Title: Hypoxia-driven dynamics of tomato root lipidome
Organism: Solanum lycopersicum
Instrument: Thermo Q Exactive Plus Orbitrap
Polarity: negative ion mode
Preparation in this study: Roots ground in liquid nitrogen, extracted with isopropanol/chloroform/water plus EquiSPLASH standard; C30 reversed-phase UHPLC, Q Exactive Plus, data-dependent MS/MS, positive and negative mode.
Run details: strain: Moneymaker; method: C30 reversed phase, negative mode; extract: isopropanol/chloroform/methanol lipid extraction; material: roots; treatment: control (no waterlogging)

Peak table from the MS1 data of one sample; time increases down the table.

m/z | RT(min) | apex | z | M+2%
292.8679 | 24.93 | 5.1e4 | - | -
206.8827 | 24.93 | 5.0e4 | - | -
133.9224 | 24.96 | 4.8e5 | 1 | -
142.9279 | 24.96 | 3.1e5 | - | -
112.9802 | 24.96 | 2.7e5 | - | -
224.8799 | 24.96 | 1.6e5 | - | -
980.7696 | 24.96 | 1.4e5 | 1 | -
221.8784 | 24.96 | 1.4e5 | - | -
294.9504 | 24.96 | 8.7e4 | - | -
284.8671 | 24.96 | 8.5e4 | - | -
119.9231 | 24.96 | 8.5e4 | - | -
319.8728 | 24.96 | 7.8e4 | - | -
332.8267 | 24.96 | 7.3e4 | - | -
214.9088 | 24.96 | 7.2e4 | - | -
115.8783 | 24.96 | 6.5e4 | - | -
158.9084 | 24.96 | 5.9e4 | - | -
256.9064 | 24.96 | 5.9e4 | - | -
322.7978 | 24.96 | 5.5e4 | - | -
198.9215 | 24.96 | 5.3e4 | - | -
258.9008 | 24.99 | 4.5e5 | - | -
222.8778 | 24.99 | 3.6e5 | - | -
101.9323 | 24.99 | 3.6e5 | - | -
248.9604 | 24.99 | 3.5e5 | - | -
213.9102 | 24.99 | 2.5e5 | 1 | -
219.8782 | 24.99 | 2.5e5 | - | -
218.8775 | 24.99 | 1.4e5 | - | -
290.8658 | 24.99 | 1.1e5 | - | -
334.8549 | 24.99 | 1.1e5 | - | -
333.8561 | 24.99 | 1.0e5 | - | -
299.9191 | 24.99 | 1.0e5 | - | -
259.9009 | 24.99 | 1.0e5 | - | -
199.8504 | 24.99 | 9.5e4 | - | -
330.8571 | 24.99 | 9.0e4 | - | -
183.8971 | 24.99 | 8.8e4 | - | -
128.9273 | 24.99 | 8.1e4 | - | -
303.8986 | 24.99 | 6.6e4 | - | -
115.9598 | 24.99 | 6.4e4 | - | -
338.8577 | 24.99 | 5.9e4 | - | -
112.9722 | 24.99 | 5.7e4 | - | -
196.8783 | 24.99 | 5.4e4 | - | -
